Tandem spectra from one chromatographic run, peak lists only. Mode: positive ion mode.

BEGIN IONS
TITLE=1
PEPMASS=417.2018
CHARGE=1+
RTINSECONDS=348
155.005 20
169.922 12
183.171 15
205.046 14
224.872 20
266.234 17
283.139 14
285.290 13
297.186 26
332.262 32
341.392 24
343.228 16
355.963 18
357.274 30
359.352 27
372.228 71
372.944 15
382.218 15
385.312 17
399.333 100
400.358 43
408.967 27
END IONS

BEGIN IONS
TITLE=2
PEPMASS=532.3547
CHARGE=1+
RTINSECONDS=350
319.109 4
375.172 100
431.234 87
487.297 28
532.356 5
END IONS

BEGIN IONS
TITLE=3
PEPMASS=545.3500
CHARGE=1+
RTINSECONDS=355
223.217 38
243.236 19
295.244 90
353.253 70
357.216 20
369.354 43
411.435 28
413.241 36
415.489 26
425.319 48
429.226 53
461.150 37
471.300 91
485.319 48
486.272 27
487.447 72
500.656 24
507.926 19
509.118 43
510.188 22
527.568 100
528.471 39
END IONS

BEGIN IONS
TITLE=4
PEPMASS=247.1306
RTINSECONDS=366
121.088 4
123.036 6
124.027 15
124.945 10
135.026 14
137.078 4
149.076 33
151.019 10
163.187 11
173.103 15
177.118 13
187.105 16
188.061 3
189.071 23
191.111 8
201.056 31
203.179 12
205.146 30
217.220 4
219.062 59
229.086 100
247.133 56
END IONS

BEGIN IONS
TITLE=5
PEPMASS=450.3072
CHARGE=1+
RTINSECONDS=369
123.040 3
241.164 2
292.278 3
310.862 2
331.214 2
357.219 3
387.266 12
390.188 2
392.255 39
393.208 27
394.127 100
395.104 13
404.392 3
414.306 2
415.247 4
418.310 2
432.261 21
433.251 9
END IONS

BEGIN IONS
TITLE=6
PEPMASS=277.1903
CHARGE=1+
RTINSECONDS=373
123.106 9
135.096 6
149.061 11
165.150 9
177.179 6
179.149 6
181.117 10
191.142 6
193.132 8
201.151 5
203.154 17
205.063 12
217.220 13
219.215 20
221.194 11
231.250 14
235.249 9
241.212 19
242.292 9
249.139 7
259.179 100
260.178 19
END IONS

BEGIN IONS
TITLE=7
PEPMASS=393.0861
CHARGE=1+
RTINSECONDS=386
292.200 8
293.225 19
337.058 100
348.263 11
END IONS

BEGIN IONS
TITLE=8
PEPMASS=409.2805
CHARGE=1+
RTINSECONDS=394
351.257 3
364.193 12
391.351 11
392.298 100
END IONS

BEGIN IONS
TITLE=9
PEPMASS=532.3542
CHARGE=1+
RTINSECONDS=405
319.110 4
375.172 100
431.234 88
487.297 31
532.354 7
END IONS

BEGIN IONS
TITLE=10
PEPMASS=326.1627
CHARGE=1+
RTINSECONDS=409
140.078 2
172.012 2
209.106 5
212.119 2
243.184 8
249.142 2
250.952 11
252.078 5
253.206 2
268.194 2
270.274 2
280.256 2
281.175 4
281.871 2
284.137 4
290.235 6
291.105 2
294.199 5
308.131 32
309.184 16
311.222 5
326.167 100
END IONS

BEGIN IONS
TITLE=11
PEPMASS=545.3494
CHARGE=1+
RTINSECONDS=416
279.094 20
295.248 42
353.296 33
363.263 30
369.269 44
425.409 34
429.389 32
443.199 33
450.686 24
457.430 31
463.535 23
464.559 20
471.414 100
482.342 20
483.416 24
485.400 98
487.335 64
488.229 30
501.296 22
510.229 40
527.287 66
528.447 39
END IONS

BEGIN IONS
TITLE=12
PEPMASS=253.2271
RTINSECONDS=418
110.981 5
120.978 2
123.025 4
129.035 2
149.058 3
151.057 3
165.059 3
175.078 4
177.040 6
179.167 2
189.171 3
193.095 8
195.122 11
197.015 9
207.161 6
211.061 8
217.103 32
218.115 5
221.089 2
225.215 13
235.120 100
236.138 12
END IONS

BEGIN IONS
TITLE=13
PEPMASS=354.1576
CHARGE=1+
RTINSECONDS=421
103.026 77
175.045 45
222.085 7
235.227 11
236.202 8
243.113 7
256.038 7
267.056 18
269.007 8
276.299 9
280.116 19
285.033 8
293.337 9
294.237 22
296.181 33
297.016 11
306.287 6
309.315 6
318.356 13
326.218 11
336.297 100
337.185 82
END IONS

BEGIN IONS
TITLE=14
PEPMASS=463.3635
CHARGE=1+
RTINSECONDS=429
361.243 2
376.346 100
387.236 3
403.249 4
405.387 4
445.292 9
446.317 12
END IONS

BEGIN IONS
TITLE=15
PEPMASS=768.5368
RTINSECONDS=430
465.222 84
485.331 100
490.940 30
497.449 18
503.326 25
528.264 18
555.208 54
577.822 29
615.003 25
686.322 24
706.056 17
708.565 33
709.545 62
710.698 21
717.399 25
725.375 25
730.294 18
743.860 66
747.319 46
750.635 46
751.508 35
759.554 27
END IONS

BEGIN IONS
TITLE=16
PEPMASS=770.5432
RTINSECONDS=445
237.061 27
281.121 42
305.114 29
340.418 27
395.312 62
465.344 44
475.388 30
485.040 47
531.123 51
579.525 36
615.707 46
632.762 43
648.489 41
673.100 37
685.845 86
688.190 25
712.106 31
725.245 51
726.511 37
727.595 25
752.186 32
753.787 100
END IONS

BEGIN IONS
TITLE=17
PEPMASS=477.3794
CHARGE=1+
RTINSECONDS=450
102.049 100
376.259 54
377.359 15
378.294 30
379.295 2
419.366 2
459.453 10
460.357 3
END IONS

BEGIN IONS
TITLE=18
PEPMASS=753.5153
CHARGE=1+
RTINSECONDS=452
174.824 4
197.151 3
226.135 3
231.737 3
246.102 4
359.309 3
376.259 56
377.263 100
378.265 61
555.965 4
643.889 3
END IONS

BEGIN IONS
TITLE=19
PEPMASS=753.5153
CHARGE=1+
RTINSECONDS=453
376.313 65
377.309 100
378.293 64
END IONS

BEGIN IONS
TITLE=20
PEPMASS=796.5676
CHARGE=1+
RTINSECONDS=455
323.193 16
398.343 100
399.305 48
406.391 12
457.197 12
463.258 15
465.251 9
481.681 12
531.320 14
611.719 10
665.356 11
677.395 20
680.771 9
711.190 21
712.180 18
733.407 19
737.606 9
752.314 26
761.297 9
765.804 27
779.261 21
779.945 10
END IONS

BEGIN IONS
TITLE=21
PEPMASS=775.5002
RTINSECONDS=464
398.293 50
399.272 100
400.279 57
END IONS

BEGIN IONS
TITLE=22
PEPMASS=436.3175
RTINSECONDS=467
109.133 7
119.106 5
128.953 10
133.841 6
169.896 6
187.078 6
256.795 6
344.699 6
358.754 6
376.262 13
377.262 100
378.265 22
436.316 59
END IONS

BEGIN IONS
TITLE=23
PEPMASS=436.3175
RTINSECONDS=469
231.195 4
293.147 4
294.232 5
316.210 4
319.160 5
322.943 9
324.071 5
325.009 6
335.170 4
337.032 9
348.333 7
351.344 14
373.268 5
376.192 23
377.292 100
378.296 23
391.345 12
393.106 5
400.458 5
418.368 25
419.331 19
420.430 4
END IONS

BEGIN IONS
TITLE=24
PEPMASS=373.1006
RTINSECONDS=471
94.008 60
128.953 100
153.965 56
157.190 45
159.168 52
197.072 53
282.245 49
286.091 57
341.759 57
END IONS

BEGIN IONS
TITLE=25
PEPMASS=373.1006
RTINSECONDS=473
138.140 6
171.151 6
187.179 5
197.228 7
209.140 7
231.251 6
260.202 7
273.208 6
288.192 6
289.188 7
295.102 8
299.235 11
310.339 17
315.228 13
316.257 7
341.278 13
345.274 10
347.032 5
355.305 59
356.225 21
357.172 100
363.948 7
END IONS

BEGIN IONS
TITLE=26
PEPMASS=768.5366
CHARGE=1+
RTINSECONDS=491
376.335 70
393.365 96
463.166 5
465.205 3
503.180 8
639.236 7
670.277 5
724.260 4
732.542 5
750.779 12
751.608 100
END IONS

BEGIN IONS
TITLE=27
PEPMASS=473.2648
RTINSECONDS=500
128.879 9
167.079 10
256.260 16
298.851 14
319.099 12
337.134 9
351.256 10
353.382 10
367.322 9
374.382 25
376.356 23
377.439 15
388.183 18
389.345 22
410.225 11
413.462 10
417.350 27
428.409 13
429.275 13
441.296 10
455.315 100
456.307 52
END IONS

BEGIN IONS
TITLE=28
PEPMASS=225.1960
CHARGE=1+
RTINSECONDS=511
100.112 10
105.033 6
165.070 18
166.957 2
197.096 82
225.196 100
END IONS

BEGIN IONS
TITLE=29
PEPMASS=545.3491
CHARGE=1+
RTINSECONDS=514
194.964 13
197.083 18
282.290 21
286.022 13
355.317 19
387.446 14
401.424 18
406.167 19
409.212 14
413.405 53
427.328 21
441.179 14
453.864 26
471.455 66
483.082 35
485.408 100
487.353 43
499.457 12
500.737 16
510.310 22
527.436 57
528.380 40
END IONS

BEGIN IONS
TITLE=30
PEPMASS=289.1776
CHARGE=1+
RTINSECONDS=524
106.105 24
107.059 12
151.123 6
161.207 5
165.014 6
167.159 5
175.165 4
177.138 4
201.083 5
205.120 5
227.220 4
229.233 5
231.148 10
233.141 7
243.203 13
245.018 11
253.229 6
257.199 6
261.172 16
271.240 100
272.114 21
273.323 5
END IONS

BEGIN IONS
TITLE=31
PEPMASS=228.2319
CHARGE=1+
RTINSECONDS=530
97.933 7
107.012 5
114.118 6
115.122 5
127.018 3
128.139 6
133.026 4
135.067 6
155.089 5
168.125 9
170.108 33
171.120 4
175.196 12
180.124 3
182.117 5
183.230 4
192.228 100
193.226 13
200.213 3
210.187 97
211.136 34
221.129 6
END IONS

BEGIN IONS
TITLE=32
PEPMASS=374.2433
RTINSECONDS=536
263.118 2
314.230 2
316.215 5
319.102 100
356.279 7
357.236 6
END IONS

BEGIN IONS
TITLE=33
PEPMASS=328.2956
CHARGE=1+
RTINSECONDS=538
149.034 8
150.074 13
171.037 8
174.970 13
176.145 9
180.044 12
205.078 24
206.000 32
207.053 11
240.173 15
250.967 39
252.926 62
254.171 7
255.154 9
268.219 12
270.133 10
283.197 17
284.206 7
292.220 8
293.085 22
310.293 100
311.180 76
END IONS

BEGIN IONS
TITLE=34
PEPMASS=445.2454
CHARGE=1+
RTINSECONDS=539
305.311 3
311.286 2
341.054 7
345.269 2
359.238 5
361.385 4
369.410 2
371.448 3
383.062 5
385.297 6
387.231 6
389.812 5
399.293 8
423.314 3
427.316 20
428.306 6
429.172 100
436.853 12
439.328 2
END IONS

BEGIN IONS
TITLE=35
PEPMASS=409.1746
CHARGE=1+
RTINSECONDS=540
254.185 9
255.163 9
291.161 11
307.191 12
309.246 9
321.235 8
327.226 16
335.343 6
336.413 10
345.292 10
348.306 7
349.324 12
351.096 18
353.173 8
364.302 8
373.350 8
374.299 7
377.210 16
390.376 12
391.264 100
392.329 60
394.295 80
END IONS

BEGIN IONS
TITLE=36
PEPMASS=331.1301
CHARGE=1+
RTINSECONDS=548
83.055 7
101.116 4
149.123 3
174.949 60
175.793 4
181.075 7
209.190 3
227.036 11
231.035 37
232.141 2
247.182 3
253.046 10
255.076 5
271.318 9
272.249 3
275.111 100
276.077 10
295.245 2
301.215 3
303.335 2
313.295 17
314.273 6
END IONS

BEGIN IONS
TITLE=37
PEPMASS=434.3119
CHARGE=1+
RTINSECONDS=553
165.015 11
228.915 16
279.189 13
280.211 7
281.194 10
321.056 25
322.096 19
323.011 43
324.840 18
334.853 12
348.930 12
376.347 38
377.188 22
378.223 43
379.240 17
388.266 32
389.309 100
390.281 74
390.990 13
402.406 8
416.314 60
417.303 22
END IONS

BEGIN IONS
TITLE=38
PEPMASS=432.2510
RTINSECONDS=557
245.003 2
279.123 5
321.013 10
322.903 4
376.243 8
377.142 14
387.212 100
415.262 2
END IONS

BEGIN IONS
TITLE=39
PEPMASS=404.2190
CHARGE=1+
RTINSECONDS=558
93.027 4
113.054 5
128.954 9
153.898 4
239.756 5
292.202 22
293.223 5
302.185 8
320.162 13
320.197 16
344.246 5
347.070 28
354.387 4
376.259 100
386.279 8
END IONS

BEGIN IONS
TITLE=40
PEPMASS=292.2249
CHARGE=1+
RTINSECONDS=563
156.109 5
159.099 5
163.122 4
166.046 4
170.033 9
177.086 3
180.214 2
184.165 3
194.070 2
210.162 2
215.265 3
219.261 5
220.203 6
236.219 7
239.218 7
247.294 2
250.196 4
257.168 29
274.199 52
275.189 100
END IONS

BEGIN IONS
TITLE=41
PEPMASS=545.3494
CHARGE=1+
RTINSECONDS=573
221.202 12
279.190 12
394.331 12
413.324 15
451.327 22
460.312 17
461.276 11
469.334 54
471.404 31
473.285 11
485.333 58
485.967 18
487.426 27
490.156 13
499.393 28
500.868 24
509.327 18
510.293 54
513.362 20
527.313 100
528.220 56
529.173 12
END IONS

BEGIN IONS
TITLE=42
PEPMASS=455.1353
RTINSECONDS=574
185.136 9
223.046 8
241.234 10
293.255 7
327.127 9
339.267 22
341.289 10
347.310 8
369.301 7
371.046 7
375.241 26
379.315 7
391.387 13
395.272 39
396.167 12
396.996 14
409.432 43
410.322 100
423.340 10
437.214 61
438.097 12
446.995 31
END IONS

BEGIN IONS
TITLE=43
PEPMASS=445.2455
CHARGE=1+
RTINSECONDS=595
283.123 3
330.349 4
340.963 4
360.276 6
371.145 7
385.207 5
389.334 3
401.233 3
409.203 5
411.371 2
427.239 25
428.232 14
429.109 100
END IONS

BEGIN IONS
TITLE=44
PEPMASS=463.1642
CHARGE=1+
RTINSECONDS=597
147.117 3
177.031 2
275.008 26
351.039 30
407.102 100
463.165 24
END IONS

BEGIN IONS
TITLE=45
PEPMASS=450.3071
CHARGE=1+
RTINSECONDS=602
95.122 3
251.287 5
313.172 2
318.257 4
319.205 2
349.335 4
361.379 2
365.135 8
374.319 8
375.248 3
376.233 5
377.237 3
390.105 6
391.330 9
392.272 100
394.042 22
398.881 4
406.131 2
415.347 5
432.190 18
433.285 14
441.986 4
END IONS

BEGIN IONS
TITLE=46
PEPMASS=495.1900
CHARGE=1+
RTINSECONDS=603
127.015 10
179.047 9
181.026 27
195.042 7
209.057 8
227.047 4
257.057 3
283.109 16
295.109 2
313.120 52
339.170 2
369.182 89
383.065 6
410.177 3
439.128 100
495.191 81
END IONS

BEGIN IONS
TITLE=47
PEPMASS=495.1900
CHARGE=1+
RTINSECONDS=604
369.201 13
383.154 2
439.149 100
440.126 3
477.263 3
END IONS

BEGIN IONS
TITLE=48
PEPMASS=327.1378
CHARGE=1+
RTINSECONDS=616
91.054 3
98.984 8
105.033 42
149.060 5
171.044 12
177.055 7
177.091 3
205.086 100
249.091 52
281.115 4
309.148 87
327.138 39
END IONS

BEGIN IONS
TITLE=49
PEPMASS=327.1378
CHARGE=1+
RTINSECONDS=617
105.002 15
149.060 3
205.079 86
227.159 3
249.127 8
251.030 13
309.197 100
END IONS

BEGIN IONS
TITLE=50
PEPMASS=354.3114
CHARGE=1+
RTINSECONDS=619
103.024 100
175.023 73
197.205 2
231.252 3
232.149 4
233.071 5
240.242 3
255.278 9
256.222 7
267.048 15
270.168 5
285.106 9
293.271 4
295.332 3
309.293 6
316.169 6
318.253 6
326.185 6
336.295 29
337.256 43
339.222 2
346.969 2
END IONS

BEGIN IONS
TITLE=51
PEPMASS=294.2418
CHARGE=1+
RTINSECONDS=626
93.069 9
95.085 12
99.080 9
107.085 13
109.101 9
121.101 17
133.101 10
135.117 16
137.096 8
147.117 10
149.132 10
151.112 12
161.132 16
165.127 10
179.143 27
193.159 14
231.211 10
241.195 11
249.221 14
259.206 17
277.216 78
294.240 100
END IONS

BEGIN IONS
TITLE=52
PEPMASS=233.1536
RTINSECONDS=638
81.087 20
95.090 13
109.140 9
121.097 17
123.008 20
134.951 50
137.105 22
149.127 45
151.111 20
163.134 50
173.065 11
175.175 17
177.186 30
181.201 10
187.235 10
191.075 26
198.226 37
203.206 4
205.167 56
206.086 5
215.118 100
216.041 5
END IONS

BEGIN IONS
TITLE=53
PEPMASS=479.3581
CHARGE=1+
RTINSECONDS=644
213.210 4
251.128 2
291.085 3
295.185 2
318.300 21
325.224 7
347.293 3
367.383 19
373.445 2
379.341 3
391.302 4
392.332 100
393.128 3
394.156 5
395.213 5
397.237 2
419.388 6
423.318 10
424.483 4
451.289 6
461.362 43
462.365 18
END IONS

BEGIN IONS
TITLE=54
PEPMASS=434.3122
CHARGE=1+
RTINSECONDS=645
102.059 24
245.162 15
280.345 20
289.931 15
321.074 49
322.039 37
322.979 100
324.067 25
325.083 41
333.271 15
349.129 26
350.271 58
371.301 59
374.291 41
376.266 33
377.086 22
378.228 54
389.380 46
390.689 14
416.344 98
417.385 66
425.450 46
END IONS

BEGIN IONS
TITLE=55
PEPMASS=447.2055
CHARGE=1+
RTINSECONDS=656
85.074 3
99.068 2
141.114 8
289.068 9
297.150 4
307.229 4
335.188 3
353.190 67
354.172 4
391.137 100
392.181 10
403.271 4
429.393 8
430.331 5
431.143 11
END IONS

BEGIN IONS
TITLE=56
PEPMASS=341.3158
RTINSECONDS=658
114.047 6
128.104 7
149.047 9
152.152 5
182.200 8
196.144 15
199.131 3
219.058 100
220.191 4
247.044 8
251.249 5
269.199 20
275.245 3
278.164 45
281.175 4
283.164 5
293.180 30
295.289 6
305.292 7
323.207 80
324.248 53
339.250 12
END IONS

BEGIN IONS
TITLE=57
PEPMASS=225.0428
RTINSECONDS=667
83.116 5
95.106 3
105.004 87
109.062 3
111.133 6
113.085 5
149.054 5
151.115 8
155.122 9
165.097 10
167.187 6
179.169 12
181.069 5
183.132 5
189.072 5
193.069 7
197.176 9
207.108 100
208.220 6
208.970 84
209.920 5
211.033 19
END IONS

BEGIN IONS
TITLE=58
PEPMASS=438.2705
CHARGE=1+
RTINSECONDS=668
252.073 2
318.232 67
320.236 2
375.707 2
378.301 4
380.288 2
392.301 20
393.292 100
420.350 14
421.279 72
423.323 2
END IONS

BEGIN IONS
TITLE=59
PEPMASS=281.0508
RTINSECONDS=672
123.049 4
135.135 3
149.048 4
151.097 3
155.061 3
157.075 3
165.153 3
179.158 4
180.141 3
184.122 3
197.205 3
207.146 3
221.237 5
223.164 4
225.207 3
227.238 3
235.187 3
245.188 31
246.210 39
262.238 4
263.216 83
264.202 100
END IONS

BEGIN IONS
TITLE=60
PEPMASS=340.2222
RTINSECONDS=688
175.131 3
181.120 2
194.045 3
216.128 11
219.109 5
228.174 6
229.168 3
232.103 3
238.258 4
240.114 14
280.298 19
296.239 4
298.274 3
302.057 2
308.205 6
311.327 2
322.243 100
323.321 18
324.267 2
325.197 3
338.299 39
END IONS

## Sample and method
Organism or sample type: Homo sapiens
MS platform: LTQ Orbitrap Velos
This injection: treatment: MERS-CoV delta35 mutant infection; time: 18 hours; method: lipidomics, positive mode; material: Calu-3 2B4 cells
Title: Human Calu-3 cell lipidome response to an icMERS coronavirus
